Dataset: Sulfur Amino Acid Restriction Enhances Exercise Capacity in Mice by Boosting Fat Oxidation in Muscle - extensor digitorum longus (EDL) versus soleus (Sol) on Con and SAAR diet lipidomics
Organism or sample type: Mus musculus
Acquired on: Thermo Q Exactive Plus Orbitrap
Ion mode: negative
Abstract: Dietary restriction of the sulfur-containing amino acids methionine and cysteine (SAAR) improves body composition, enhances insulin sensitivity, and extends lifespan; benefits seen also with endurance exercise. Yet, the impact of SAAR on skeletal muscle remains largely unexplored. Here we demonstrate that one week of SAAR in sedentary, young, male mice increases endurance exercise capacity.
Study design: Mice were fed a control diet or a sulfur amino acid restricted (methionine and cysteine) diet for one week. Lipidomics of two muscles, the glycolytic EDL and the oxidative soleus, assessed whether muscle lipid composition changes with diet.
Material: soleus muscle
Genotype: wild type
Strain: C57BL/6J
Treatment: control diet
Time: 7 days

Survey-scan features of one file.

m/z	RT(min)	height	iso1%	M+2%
227.166	6.63	5.3e5	15	-
281.176	6.63	2.2e5	-	-
477.235	6.68	2.9e5	26	-
243.160	6.75	5.8e5	-	-
477.250	6.77	1.6e6	30	6
283.192	6.77	6.3e5	18	-
223.029	6.82	8.6e6	-	-
239.060	6.82	2.4e6	2	10
224.028	6.82	1.1e6	7	6
225.025	6.82	8.5e5	-	-
240.059	6.82	3.3e5	-	-
225.150	6.82	2.0e5	16	-
321.207	6.82	1.9e5	22	-
271.134	6.87	3.0e5	21	-
719.345	6.90	2.4e5	49	-
223.134	6.92	3.4e5	12	-
607.298	6.94	2.0e5	34	-
211.134	6.97	3.8e5	16	-
416.022	6.99	2.6e6	10	4
525.250	6.99	2.0e6	35	7
207.139	7.02	1.1e6	14	-
257.176	7.02	4.0e5	15	-
341.234	7.02	2.9e5	20	-
239.129	7.04	1.3e6	15	-
219.103	7.04	6.0e5	14	-
243.197	7.11	2.1e5	16	-
327.218	7.11	2.0e5	25	-
401.302	7.14	8.0e5	22	-
496.064	7.14	4.5e5	23	94
263.165	7.14	3.8e5	22	-
299.166	7.14	2.0e5	-	-
265.148	7.16	2.6e7	13	4
293.176	7.16	5.6e6	19	2
335.223	7.16	2.2e6	24	2
236.106	7.16	1.5e6	14	-
221.155	7.16	9.2e5	16	-
225.186	7.16	3.4e5	13	-
307.159	7.16	2.9e5	-	-
350.126	7.16	2.9e5	-	-
315.197	7.16	2.7e5	23	-
454.018	7.16	2.7e5	19	99
220.147	7.16	2.5e5	-	-
253.181	7.16	2.1e5	19	-
295.155	7.16	1.9e5	19	-
255.197	7.18	2.6e6	18	-
311.223	7.18	4.5e5	20	-
347.151	7.18	3.3e5	16	-
235.134	7.18	2.3e5	15	-
207.103	7.18	2.3e5	19	-
297.153	7.21	7.2e6	17	5
313.239	7.21	4.8e5	24	-
265.285	7.21	2.0e5	-	-
379.156	7.21	2.0e5	20	-
241.181	7.23	4.2e5	16	-
271.192	7.25	3.3e5	17	-
333.207	7.28	3.3e5	18	-
309.174	7.33	2.3e6	15	-
387.158	7.33	2.4e5	26	28
255.080	7.33	2.2e5	-	-
251.202	7.33	2.0e5	19	-
701.334	7.35	2.4e5	46	-
353.201	7.37	1.0e6	17	-
279.164	7.37	6.7e5	16	6
325.239	7.37	3.5e5	22	-
249.150	7.40	1.1e6	16	-
337.239	7.40	4.1e5	21	-
441.253	7.40	2.3e5	24	-
311.169	7.42	9.9e6	19	4
421.227	7.42	7.1e6	22	4
227.202	7.42	5.7e5	15	-
397.227	7.42	4.6e5	22	-
299.027	7.42	4.4e5	-	-
393.172	7.42	3.3e5	22	-
359.048	7.42	2.9e5	27	15
331.192	7.42	2.1e5	-	-
313.079	7.45	2.4e6	-	-
297.047	7.45	1.8e6	-	-
314.078	7.45	4.8e5	-	-
315.075	7.45	3.2e5	13	-
298.046	7.45	3.0e5	-	-
299.044	7.45	2.2e5	-	-
285.207	7.47	7.4e5	-	-
319.228	7.47	3.3e5	19	-
401.187	7.49	3.1e5	28	-
761.392	7.49	2.7e5	49	17
383.281	7.54	2.7e5	27	-
433.141	7.57	3.4e5	27	-
323.190	7.57	2.5e5	17	-
293.179	7.61	2.0e6	15	5
271.228	7.61	7.7e5	18	-
325.185	7.64	1.1e7	20	5
253.218	7.64	5.9e5	18	-
407.188	7.66	3.8e5	22	-
429.334	7.69	5.1e5	24	-
315.254	7.69	3.8e5	22	-
388.156	7.73	5.8e5	26	4
233.155	7.78	7.8e6	17	1
247.170	7.78	8.2e5	19	-
331.192	7.78	2.1e5	27	-
313.181	7.81	6.3e6	22	3
277.181	7.81	1.1e6	18	-
337.206	7.81	5.0e5	18	-
474.023	7.81	3.9e5	25	97
315.197	7.81	3.6e5	23	-
395.184	7.81	3.2e5	25	-
567.297	7.81	2.4e5	38	-
297.244	7.83	2.0e6	20	2
275.165	7.83	4.7e5	18	-
279.233	7.85	1.0e6	21	-
345.207	7.85	9.5e5	24	-
482.349	7.85	3.5e5	32	-
430.354	7.85	1.9e5	29	-
423.074	7.88	1.9e5	27	46
339.200	7.90	7.0e6	21	5
381.232	7.90	3.5e5	17	-
553.281	7.93	2.9e5	36	8
421.204	7.93	2.6e5	27	-
425.258	7.93	2.2e5	22	-
327.254	7.95	3.0e5	21	-
367.286	7.95	2.6e5	22	-
269.212	7.97	2.0e6	18	-
578.347	8.00	6.6e5	33	7
311.260	8.00	2.9e5	22	-
626.347	8.02	6.9e5	40	9
476.339	8.02	2.8e5	34	-
255.233	8.05	2.4e6	17	1
458.349	8.05	4.7e5	28	-
343.170	8.05	2.0e5	28	-
317.213	8.07	6.0e5	23	-
521.363	8.14	1.9e6	29	4
524.279	8.14	5.4e5	26	4
433.067	8.19	5.0e5	31	17
321.211	8.19	4.1e5	16	5
373.046	8.19	3.2e5	26	16
315.197	8.22	3.6e5	20	-
281.249	8.24	1.7e6	19	-
484.365	8.24	6.0e5	30	5
257.155	8.29	1.2e6	18	-
221.155	8.29	1.0e6	15	-
331.192	8.29	3.0e5	21	-
250.145	8.31	1.9e6	15	-
554.347	8.36	6.8e6	28	5
636.350	8.36	3.9e5	35	-
480.310	8.36	3.5e5	26	-
457.365	8.36	2.2e5	28	-
223.029	8.41	4.0e6	3	9
239.060	8.41	1.2e6	2	11
299.259	8.41	8.6e5	20	3
224.028	8.41	5.5e5	8	-
473.283	8.41	5.2e5	32	7
295.228	8.41	3.4e5	20	-
497.093	8.41	3.3e5	38	59
329.176	8.46	2.9e5	25	-
249.150	8.48	4.2e5	15	-
452.279	8.51	3.0e5	21	-
339.291	8.53	9.5e5	23	2
580.363	8.58	5.7e5	34	7
297.244	8.61	1.6e6	20	2
271.171	8.76	5.2e5	21	-
213.186	8.76	3.9e5	-	-
319.228	8.78	5.2e5	22	-
269.213	8.83	1.5e6	18	1
349.242	8.90	2.0e5	21	-
223.029	9.05	2.2e6	-	-
271.228	9.05	7.5e5	19	-
239.060	9.05	7.3e5	2	12
571.112	9.05	3.1e5	49	60
224.028	9.05	3.0e5	9	7
313.079	9.05	2.8e5	-	-
225.025	9.05	2.1e5	-	-
485.313	9.05	1.9e5	31	-
225.186	9.18	1.9e5	16	-
582.378	9.20	4.1e6	31	7
664.382	9.20	2.6e5	41	-
297.186	9.32	8.1e5	21	-
778.596	9.35	3.7e5	47	13
775.622	9.37	8.8e5	51	14
381.338	9.37	5.1e5	27	3
480.310	9.37	5.0e5	27	4
751.578	9.37	3.8e5	46	38
461.313	9.37	2.4e5	25	-
285.186	9.50	3.2e5	20	-
299.202	9.54	3.3e7	22	2
381.205	9.54	1.7e6	24	3
460.043	9.54	5.9e5	24	92
463.208	9.54	2.7e5	30	-
357.161	9.54	2.4e5	22	32
395.190	9.54	2.2e5	22	-
311.202	9.57	1.7e6	21	2
241.217	9.57	5.3e5	17	-
463.283	9.59	3.1e5	30	28
487.328	9.62	1.3e6	28	6
490.302	9.62	2.4e5	24	-
313.218	9.71	1.9e7	22	3
395.220	9.71	1.0e6	24	6
474.059	9.71	4.6e5	24	100
297.244	9.76	9.9e5	20	-
313.079	9.76	5.5e5	-	-
223.028	9.76	3.7e5	-	-
645.131	9.76	3.6e5	57	71
672.150	9.76	3.3e5	-	-
297.047	9.76	2.6e5	-	-
673.150	9.76	2.4e5	64	24
227.202	9.78	5.8e6	15	1
309.205	9.78	2.0e5	17	-
757.611	9.86	3.0e5	56	-
760.586	9.86	2.3e5	52	-
277.217	9.90	4.7e5	18	-
739.657	10.00	1.6e7	49	13
742.632	10.00	1.4e7	49	12
715.613	10.00	9.5e6	45	35
839.619	10.00	3.5e6	58	-
725.642	10.00	6.3e5	58	13
793.628	10.00	4.7e5	48	11
811.587	10.00	2.3e5	65	-
821.661	10.00	2.0e5	44	-
683.594	10.02	4.7e5	43	10
299.259	10.05	5.3e5	17	-
700.605	10.05	3.1e5	31	-
686.569	10.05	3.0e5	47	-
659.550	10.05	2.9e5	43	39
759.626	10.07	4.3e7	51	14
301.217	10.07	1.0e7	21	2
813.597	10.07	1.3e6	46	14
841.626	10.07	1.2e6	43	13
254.221	10.07	6.3e5	-	-
832.559	10.07	3.4e5	-	-
762.600	10.09	4.0e7	50	13
735.582	10.09	2.9e7	48	36
859.587	10.09	8.1e6	63	23
745.610	10.09	1.4e6	58	18
383.220	10.09	5.1e5	29	-
857.593	10.09	4.4e5	62	-
965.759	10.09	3.7e5	71	29
789.635	10.09	3.1e5	46	9
860.447	10.09	2.8e5	57	98
763.272	10.09	2.2e5	-	-
779.588	10.11	4.4e5	57	37
699.599	10.14	5.6e5	-	-
831.555	10.14	5.5e5	-	-
253.217	10.16	3.5e6	-	-
806.607	10.16	3.4e5	53	17
241.217	10.33	2.1e6	18	1
423.384	10.33	4.3e5	30	-
757.611	10.37	3.5e5	50	-
760.588	10.37	2.7e5	51	-
327.233	10.44	2.3e6	24	3
279.233	10.47	7.3e6	21	2
361.236	10.47	2.2e5	20	-
746.169	10.54	4.3e5	62	52
223.028	10.54	3.5e5	-	-
719.150	10.54	2.7e5	67	85
381.229	10.59	8.6e5	23	5
441.250	10.59	5.5e5	31	-
417.206	10.59	2.3e5	28	36
787.657	10.66	1.1e6	51	13
790.632	10.66	8.5e5	50	16
887.619	10.66	2.4e5	68	23
267.233	10.73	3.7e5	-	-
303.233	10.75	7.4e6	22	3
329.249	10.75	6.1e5	22	-
385.236	10.75	4.6e5	23	-
417.322	10.83	1.3e6	28	3
613.541	10.87	4.5e5	42	-
255.233	10.90	1.6e8	18	1
337.236	10.90	5.6e6	19	2
955.845	10.90	2.6e6	65	24
511.473	10.90	1.3e6	45	8
533.455	10.90	8.4e5	34	4
416.074	10.90	8.1e5	18	93
419.239	10.90	7.7e5	22	-
257.245	10.90	5.3e5	-	-
615.458	10.90	4.0e5	45	-
305.249	10.90	3.6e5	24	-
313.192	10.90	2.7e5	19	32
258.252	10.90	2.5e5	27	-
420.068	10.90	2.5e5	22	-
697.461	10.90	2.4e5	36	-
484.213	10.90	1.9e5	27	-
935.875	10.92	4.6e5	65	23
762.633	10.92	3.8e5	-	-
501.242	10.92	2.8e5	38	-
297.280	11.04	2.4e5	21	-
281.249	11.18	1.7e7	20	2
363.252	11.18	4.8e5	21	-
317.249	11.20	2.2e5	27	-
223.028	11.32	7.4e5	-	-
820.187	11.32	4.1e5	74	61
239.060	11.32	3.2e5	-	-
793.168	11.32	1.9e5	71	89
465.431	11.37	3.0e5	32	-
331.264	11.37	2.5e5	24	-
269.249	11.49	5.3e6	19	2
455.248	11.90	9.5e5	36	11
286.282	12.04	3.4e5	-	-
894.205	12.04	2.8e5	68	75
473.282	12.04	2.4e5	36	-
814.600	12.04	2.2e5	-	-
283.264	12.06	2.9e8	20	2
365.267	12.06	8.7e6	23	3
567.536	12.06	5.4e6	40	9
444.106	12.06	3.8e6	20	94
983.875	12.06	3.1e6	68	27
589.517	12.06	2.3e6	38	11
447.270	12.06	1.1e6	25	4
448.099	12.06	1.0e6	25	11
671.521	12.06	1.0e6	36	13
963.907	12.06	5.8e5	81	26
529.267	12.06	5.5e5	35	18
341.223	12.06	5.4e5	19	25
219.892	12.06	5.2e5	-	-
221.889	12.06	4.5e5	-	-
325.311	12.06	3.3e5	22	-
368.241	12.06	3.0e5	14	-
895.770	12.06	2.3e5	-	-
379.252	12.06	2.1e5	-	-
223.028	12.08	1.5e6	-	-
239.060	12.08	7.3e5	-	-
293.176	12.08	6.4e5	21	-
753.524	12.08	3.4e5	51	-
423.225	12.08	3.2e5	18	11
461.144	12.08	2.9e5	-	-
442.110	12.08	2.7e5	-	-
313.078	12.08	2.7e5	-	-
422.230	12.08	2.5e5	-	-
421.299	12.08	2.5e5	14	-
458.145	12.08	2.5e5	-	-
236.105	12.08	2.1e5	-	-
224.028	12.08	2.1e5	-	-
463.345	12.08	2.1e5	25	-
762.633	12.11	2.6e5	-	-
654.302	12.13	2.4e5	29	-
695.631	12.22	9.9e5	53	12
698.606	12.22	8.3e5	52	14
671.587	12.22	4.8e5	50	34
795.593	12.22	2.6e5	54	-
309.280	12.27	7.8e5	22	-
311.296	12.27	4.2e5	22	-
339.327	12.27	2.0e5	27	-
745.503	12.29	2.9e5	47	14
715.600	12.32	6.9e6	47	15
718.575	12.32	5.4e6	48	12
691.556	12.32	2.8e6	44	34
815.562	12.32	1.4e6	61	20
701.585	12.32	3.0e5	52	13
373.313	12.34	3.0e5	23	-
507.478	12.39	3.1e5	34	-
654.303	12.41	2.2e5	38	-
759.568	12.44	3.6e5	39	10
386.343	12.46	2.4e5	31	-
721.647	12.58	2.5e5	49	-
762.530	12.60	2.4e5	50	14
724.622	12.60	2.3e5	41	-
297.280	12.65	1.4e6	19	-
747.566	12.65	2.7e5	42	-
397.332	12.68	2.3e5	25	-
741.616	12.70	1.5e6	-	-
744.590	12.70	1.4e6	42	-
717.572	12.70	6.9e5	-	-
841.578	12.70	4.1e5	65	-
777.577	12.72	7.3e5	44	-
747.519	12.77	1.7e6	48	12
223.028	12.77	2.9e5	-	-
732.590	12.77	1.9e5	48	-
968.224	12.79	2.2e5	95	87
909.550	12.87	1.1e6	61	-
861.550	12.87	6.4e5	-	-
836.545	12.89	3.3e6	52	-
885.550	12.89	2.6e6	60	20
788.545	12.91	9.3e5	44	15
745.610	12.91	2.3e5	-	-
918.547	12.91	2.2e5	49	20
459.327	12.96	1.1e6	36	6
812.545	12.96	3.6e5	50	17
834.529	13.03	2.2e6	50	-
810.529	13.06	2.5e5	47	-
911.561	13.06	2.4e5	57	18
726.637	13.10	9.9e6	47	12
699.618	13.10	6.0e6	46	36
777.633	13.10	3.6e5	46	12
773.533	13.10	2.4e5	48	15
761.581	13.13	1.2e7	-	-
723.663	13.13	9.9e6	50	12
823.623	13.13	2.3e6	61	-
709.647	13.13	6.6e5	53	13
737.538	13.13	4.1e5	50	38
803.656	13.13	2.1e5	55	-
925.587	13.13	2.0e5	50	-
862.560	13.15	5.2e6	53	17
734.478	13.15	3.2e5	49	-
818.533	13.15	2.9e5	-	-
832.549	13.15	2.8e5	-	-
687.540	13.15	2.7e5	34	-
819.541	13.15	2.6e5	44	58
367.358	13.15	2.5e5	27	-
672.292	13.17	5.0e5	33	-
784.492	13.17	4.1e5	45	15
944.564	13.17	3.8e5	44	18
814.560	13.20	1.6e6	-	-
815.562	13.20	1.3e6	37	-
